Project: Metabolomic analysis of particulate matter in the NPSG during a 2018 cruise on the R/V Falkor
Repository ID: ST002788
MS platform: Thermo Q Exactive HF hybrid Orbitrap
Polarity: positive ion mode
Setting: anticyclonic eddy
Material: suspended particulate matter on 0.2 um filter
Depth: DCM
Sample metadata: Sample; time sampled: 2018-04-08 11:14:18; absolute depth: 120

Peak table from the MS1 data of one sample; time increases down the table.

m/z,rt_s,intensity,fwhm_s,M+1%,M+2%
87.056,175,5.7e4,41,-,-
347.226,175,5.7e4,39,-,-
273.170,175,5.3e4,40,-,-
342.108,175,4.9e4,9,-,-
406.208,175,4.7e4,11,-,-
181.170,176,1.8e5,517,-,-
151.112,176,1.6e5,454,-,-
266.223,176,8.4e4,430,-,-
122.071,176,7.1e4,7,-,-
187.144,176,6.0e4,23,-,-
331.176,176,5.7e4,51,-,-
341.158,176,5.6e4,7,-,-
267.122,176,5.6e4,26,-,-
336.326,176,5.5e4,19,-,-
140.107,176,5.4e4,23,-,-
101.080,177,7.1e4,367,-,-
247.167,177,6.6e4,21,-,-
136.062,177,5.6e4,12,-,-
183.113,177,5.4e4,44,-,-
222.149,177,5.3e4,18,-,-
480.281,177,5.2e4,6,-,-
313.996,177,4.9e4,10,-,-
237.112,177,4.9e4,7,-,-
344.243,177,4.8e4,8,-,-
124.112,178,9.3e4,49,-,-
400.992,178,5.6e4,12,-,-
283.116,178,5.5e4,44,-,-
432.296,178,5.0e4,14,-,-
270.134,179,8.6e4,37,-,-
421.264,179,5.3e4,27,-,-
164.107,179,4.6e4,12,-,-
316.248,179,4.6e4,5,-,-
252.109,180,1.6e5,20,-,-
237.911,180,6.4e4,16,-,-
416.264,180,5.5e4,21,-,-
492.281,180,5.3e4,23,-,-
323.188,180,5.2e4,14,-,-
377.237,180,5.1e4,12,-,-
137.107,180,5.0e4,13,-,-
177.127,181,1.2e5,428,-,-
103.956,181,8.5e4,139,-,-
167.143,181,6.3e4,84,-,-
235.913,181,2.7e5,28,-,-
318.155,181,7.1e4,167,-,-
240.123,181,6.3e4,54,-,-
440.286,181,5.3e4,5,-,-
157.086,182,2.0e5,430,-,-
185.154,182,6.3e4,96,-,-
338.181,182,5.8e4,24,-,-
159.117,182,5.7e4,158,-,-
198.113,182,5.0e4,5,-,-
119.069,183,5.3e4,13,-,-
396.260,184,5.2e4,25,-,-
203.092,184,5.1e4,9,-,-
142.086,184,4.4e4,7,-,-
284.149,186,5.2e4,11,-,-
354.099,187,5.3e4,6,-,-
93.045,188,7.0e4,20,-,-
244.191,188,5.4e4,23,-,-
379.216,188,5.2e4,10,-,-
295.191,188,5.1e4,11,-,-
116.071,189,2.1e5,22,-,-
383.153,189,6.6e4,16,-,-
249.154,189,6.0e4,18,-,-
275.149,189,5.8e4,21,-,-
436.291,189,5.2e4,7,-,-
420.224,189,5.0e4,11,-,-
113.071,190,7.8e4,95,-,-
161.133,191,4.8e4,7,-,-
154.080,192,8.2e4,16,-,-
125.079,192,6.1e4,14,-,-
157.170,192,5.6e4,16,-,-
393.231,192,4.5e4,6,-,-
172.091,193,9.5e4,17,-,-
183.113,193,6.4e4,14,-,-
482.296,193,5.4e4,10,-,-
141.054,193,5.1e4,23,-,-
167.118,193,4.7e4,16,-,-
263.169,195,5.2e4,8,-,-
71.050,195,4.4e4,6,-,-
93.041,196,6.9e4,110,-,-
64.017,196,6.2e4,25,-,-
362.181,198,6.9e4,53,-,-
376.270,198,5.8e4,34,-,-
492.281,198,5.0e4,7,-,-
112.051,199,7.1e4,97,-,-
341.158,199,5.1e4,18,-,-
244.118,199,5.0e4,8,-,-
140.107,199,4.9e4,5,-,-
194.067,199,4.9e4,9,-,-
394.208,199,4.3e4,9,-,-
214.065,200,8.6e4,24,-,-
247.167,200,5.9e4,46,-,-
452.249,200,5.7e4,8,-,-
235.132,200,5.2e4,7,-,-
274.274,201,9.0e4,376,-,-
99.092,201,5.8e4,82,-,-
173.117,201,4.5e4,11,-,-
299.149,202,1.0e5,436,-,-
161.096,202,8.7e4,433,-,-
82.538,202,5.5e4,36,-,-
334.259,202,5.0e4,9,-,-
313.996,202,4.6e4,10,-,-
196.091,203,6.0e4,11,-,-
152.082,203,5.7e4,93,-,-
227.092,203,5.6e4,24,-,-
347.227,203,4.7e4,13,-,-
372.238,203,4.6e4,7,-,-
267.122,203,5.2e4,13,-,-
181.127,206,2.5e5,23,-,-
164.101,206,8.2e4,19,-,-
150.085,206,7.5e4,17,-,-
340.197,206,4.4e4,6,-,-
101.071,206,4.4e4,4,-,-
136.076,208,5.7e4,16,-,-
480.281,208,5.6e4,28,-,-
147.081,208,4.8e4,19,-,-
106.066,209,5.6e4,30,-,-
81.045,212,1.3e5,524,-,-
139.086,212,7.2e4,100,-,-
420.223,212,5.6e4,27,-,-
244.191,212,5.4e4,31,-,-
394.208,212,5.1e4,9,-,-
259.154,212,5.1e4,5,-,-
480.317,212,5.0e4,7,-,-
218.103,212,5.0e4,16,-,-
141.047,213,8.4e4,16,-,-
221.117,213,6.0e4,56,-,-
137.133,213,5.2e4,6,-,-
436.291,213,4.8e4,5,-,-
243.159,213,4.3e4,6,-,-
227.212,214,1.0e5,420,-,-
198.113,214,5.8e4,8,-,-
127.112,214,5.5e4,5,-,-
416.264,214,5.3e4,8,-,-
452.249,216,5.2e4,12,-,-
214.107,216,5.2e4,19,-,-
329.196,216,5.1e4,24,-,-
336.326,216,5.0e4,9,-,-
119.069,216,4.6e4,16,-,-
396.260,216,4.5e4,6,-,-
342.108,217,6.1e4,8,-,-
227.092,217,5.7e4,7,-,-
283.116,217,5.7e4,21,-,-
262.201,217,5.7e4,50,-,-
331.175,218,6.6e4,72,-,-
317.159,218,5.7e4,7,-,-
97.102,218,5.0e4,9,-,-
117.103,219,5.0e4,20,-,-
71.050,219,4.4e4,6,-,-
259.118,221,6.0e4,107,-,-
354.099,221,5.8e4,23,-,-
96.089,221,5.6e4,60,-,-
341.158,221,5.3e4,12,-,-
98.061,222,8.7e4,473,-,-
115.087,222,8.1e4,15,-,-
284.150,222,5.7e4,16,-,-
393.232,222,5.5e4,29,-,-
334.259,222,5.0e4,6,-,-
106.066,222,5.0e4,5,-,-
315.143,222,5.0e4,10,-,-
228.131,223,6.9e4,56,-,-
452.286,223,5.9e4,45,-,-
492.281,223,5.3e4,7,-,-
182.118,223,5.1e4,8,-,-
315.301,224,5.8e4,34,-,-
149.060,224,5.5e4,25,-,-
136.112,224,1.2e5,501,-,-
141.054,224,6.8e4,20,-,-
205.122,224,5.6e4,12,-,-
460.290,224,5.3e4,5,-,-
152.082,224,5.2e4,19,-,-
256.155,225,5.0e4,7,-,-
142.123,225,4.9e4,19,-,-
335.226,226,5.3e4,36,-,-
291.200,227,5.7e4,32,-,-
330.264,227,4.8e4,9,-,-
433.094,228,3.0e5,15,-,-
141.114,228,9.1e4,18,-,-
386.042,228,7.2e4,14,-,-
525.085,228,6.9e4,7,-,-
173.117,228,5.7e4,32,-,-
271.190,228,5.7e4,46,-,-
153.102,228,5.3e4,14,-,-
153.127,229,8.6e4,270,-,-
237.911,229,5.8e4,11,-,-
121.030,229,5.8e4,6,-,-
145.986,230,1.3e5,214,-,-
120.033,230,1.0e5,15,-,-
411.989,230,7.4e4,20,-,-
207.102,230,6.9e4,133,-,-
128.107,230,5.7e4,10,-,-
343.212,230,5.7e4,55,-,-
220.118,230,5.5e4,11,-,-
173.081,230,4.6e4,9,-,-
106.066,231,5.0e4,6,-,-
299.185,232,6.2e4,171,-,-
372.238,232,5.5e4,19,-,-
377.237,232,5.3e4,7,-,-
233.915,233,2.5e5,165,-,-
96.045,233,1.1e5,18,-,-
357.968,233,8.0e4,123,-,-
449.089,233,7.4e4,16,-,-
313.996,233,7.0e4,139,-,-
400.992,233,5.9e4,32,-,-
143.107,233,5.6e4,43,-,-
184.097,233,5.1e4,20,-,-
239.128,234,1.6e5,446,-,-
151.123,234,1.6e5,463,-,-
149.014,234,8.5e4,115,-,-
103.956,234,8.5e4,211,-,-
251.164,234,7.4e4,418,-,-
227.091,234,6.1e4,10,-,-
172.116,234,5.7e4,38,-,-
268.155,234,5.5e4,11,-,-
198.113,234,5.2e4,27,-,-
235.913,234,2.2e5,163,-,-
64.017,234,6.2e4,39,-,-
60.064,234,4.7e4,9,-,-
137.133,235,4.4e4,10,-,-
114.111,236,5.5e4,21,-,-
394.207,236,5.3e4,8,-,-
452.249,236,5.1e4,5,-,-
297.132,236,4.7e4,11,-,-
195.081,239,1.1e5,31,-,-
289.165,239,6.4e4,61,-,-
147.984,239,6.3e4,29,-,-
221.117,240,6.7e4,29,-,-
237.112,240,5.4e4,12,-,-
379.216,240,4.5e4,11,-,-
114.066,241,1.1e5,15,-,-
140.107,241,5.5e4,29,-,-
214.107,241,5.3e4,12,-,-
390.285,241,5.2e4,12,-,-
133.084,242,5.8e4,12,-,-
416.264,242,5.8e4,16,-,-
243.159,242,5.7e4,8,-,-
284.149,242,5.7e4,16,-,-
237.911,242,5.3e4,6,-,-
96.089,242,5.2e4,44,-,-
232.118,242,4.7e4,18,-,-
492.281,242,4.7e4,6,-,-
134.090,243,9.5e4,16,-,-
182.109,243,5.8e4,8,-,-
362.181,243,5.6e4,12,-,-
376.269,243,4.6e4,7,-,-
273.170,244,6.3e4,56,-,-
291.200,244,5.9e4,10,-,-
359.206,244,5.2e4,6,-,-
432.296,244,5.0e4,7,-,-
281.138,244,4.9e4,17,-,-
153.102,244,4.8e4,8,-,-
311.148,244,4.6e4,7,-,-
315.301,245,5.6e4,16,-,-
325.164,245,5.2e4,23,-,-
426.270,246,5.7e4,79,-,-
106.066,246,5.2e4,26,-,-
354.099,246,5.0e4,17,-,-
118.123,247,6.3e4,147,-,-
180.096,247,6.0e4,10,-,-
260.222,247,5.8e4,25,-,-
182.118,247,5.5e4,13,-,-
222.149,247,5.4e4,31,-,-
125.060,248,2.3e5,456,-,-
241.144,248,2.1e5,452,-,-
253.144,248,1.5e5,431,-,-
137.046,248,1.4e5,22,-,-
287.149,248,8.9e4,428,-,-
294.952,248,8.8e4,252,-,-
251.128,248,8.0e4,428,-,-
82.538,248,7.6e4,44,-,-
409.263,248,7.4e4,166,-,-
240.123,248,5.7e4,18,-,-
329.196,248,5.4e4,60,-,-
71.050,248,5.3e4,8,-,-
267.122,248,5.0e4,19,-,-
187.144,249,6.5e4,16,-,-
87.056,249,6.0e4,7,-,-
377.237,249,4.8e4,7,-,-
83.050,250,6.6e4,96,-,-
223.097,250,5.6e4,10,-,-
135.097,250,5.2e4,7,-,-
146.118,252,6.5e4,13,-,-
195.102,253,1.5e5,466,-,-
140.107,253,4.8e4,7,-,-
140.079,253,4.1e4,5,-,-
229.144,254,1.7e5,435,-,-
158.118,254,9.1e4,42,-,-
85.065,254,7.6e4,425,-,-
184.105,254,6.6e4,159,-,-
142.123,254,5.8e4,9,-,-
184.097,254,5.2e4,33,-,-
243.159,254,4.9e4,15,-,-
218.103,254,4.8e4,15,-,-
281.174,254,4.3e4,9,-,-
379.216,255,5.9e4,13,-,-
420.223,255,5.0e4,11,-,-
122.071,255,4.7e4,10,-,-
152.082,255,5.7e4,16,-,-
237.113,255,5.4e4,8,-,-
452.249,255,5.3e4,8,-,-
338.181,255,5.3e4,10,-,-
120.081,258,1.6e5,20,-,-
263.169,258,5.0e4,8,-,-
317.160,258,4.6e4,6,-,-
113.071,258,4.5e4,9,-,-
166.086,259,2.4e5,39,-,-
271.154,259,1.3e5,424,-,-
341.158,259,6.4e4,20,-,-
153.102,259,5.3e4,10,-,-
268.155,259,5.1e4,15,-,-
172.116,259,5.0e4,5,-,-
161.133,259,4.9e4,14,-,-
60.065,259,4.8e4,8,-,-
175.112,260,7.4e4,274,-,-
251.985,260,6.4e4,33,-,-
411.989,260,5.7e4,23,-,-
281.138,260,4.8e4,16,-,-
128.131,262,8.9e4,14,-,-
199.112,262,7.5e4,8,-,-
195.027,262,6.4e4,13,-,-
310.222,262,6.4e4,7,-,-
141.054,262,6.2e4,71,-,-
436.291,262,5.2e4,16,-,-
354.051,262,4.6e4,15,-,-
492.281,262,4.6e4,9,-,-
195.138,263,2.2e5,458,-,-
174.137,263,1.3e5,16,-,-
373.093,263,5.2e4,17,-,-
267.122,264,5.4e4,26,-,-
183.113,265,5.8e4,73,-,-
136.076,265,5.7e4,37,-,-
338.181,265,5.5e4,45,-,-
119.069,265,5.5e4,19,-,-
284.150,265,5.4e4,15,-,-
227.092,265,5.3e4,54,-,-
126.092,265,5.3e4,8,-,-
140.143,265,5.3e4,33,-,-
90.055,265,5.3e4,10,-,-
311.185,265,8.8e4,392,-,-
174.022,265,6.4e4,6,-,-
295.190,265,5.4e4,10,-,-
198.113,265,4.9e4,6,-,-
122.071,265,4.6e4,7,-,-
200.128,265,4.4e4,15,-,-
273.170,266,6.1e4,57,-,-
262.201,266,5.9e4,11,-,-
220.118,269,4.2e4,11,-,-
325.164,270,5.2e4,29,-,-
215.128,271,2.3e5,444,-,-
192.123,271,1.2e5,20,-,-
260.222,271,6.0e4,58,-,-
214.108,271,5.4e4,11,-,-
237.112,271,5.2e4,12,-,-
336.326,271,5.1e4,10,-,-
256.155,271,4.8e4,7,-,-
239.164,272,9.6e4,331,-,-
285.133,272,8.3e4,438,-,-
160.097,272,6.1e4,9,-,-
222.149,272,5.7e4,37,-,-
340.197,272,5.3e4,14,-,-
393.232,272,5.2e4,14,-,-
406.208,272,4.8e4,8,-,-
396.260,272,4.1e4,16,-,-
283.283,273,6.6e4,96,-,-
143.107,273,6.0e4,20,-,-
173.117,273,5.7e4,29,-,-
167.118,273,5.3e4,10,-,-
137.133,273,5.2e4,17,-,-
265.143,273,4.9e4,23,-,-
283.116,274,5.8e4,51,-,-
243.207,275,5.0e4,16,-,-
212.140,276,1.6e5,19,-,-
223.097,276,5.9e4,20,-,-
313.144,276,5.4e4,43,-,-
142.123,276,5.2e4,16,-,-
87.056,276,4.9e4,22,-,-
188.092,276,4.3e4,5,-,-
310.222,277,5.2e4,10,-,-
142.086,277,4.7e4,16,-,-
400.992,279,4.2e4,6,-,-
420.223,280,5.4e4,24,-,-
377.237,280,4.6e4,6,-,-
460.290,280,4.4e4,5,-,-
295.190,281,6.0e4,41,-,-
203.092,281,5.2e4,19,-,-
362.181,281,4.7e4,18,-,-
230.175,281,4.5e4,12,-,-
330.264,281,4.3e4,8,-,-
271.190,282,6.1e4,36,-,-
263.169,282,5.1e4,8,-,-
341.158,282,5.1e4,5,-,-
240.142,282,4.8e4,13,-,-
168.150,283,6.8e4,21,-,-
198.113,283,4.7e4,7,-,-
167.118,283,4.5e4,6,-,-
452.286,284,5.4e4,13,-,-
101.108,285,6.7e4,76,-,-
452.249,285,4.7e4,8,-,-
60.064,285,4.7e4,8,-,-
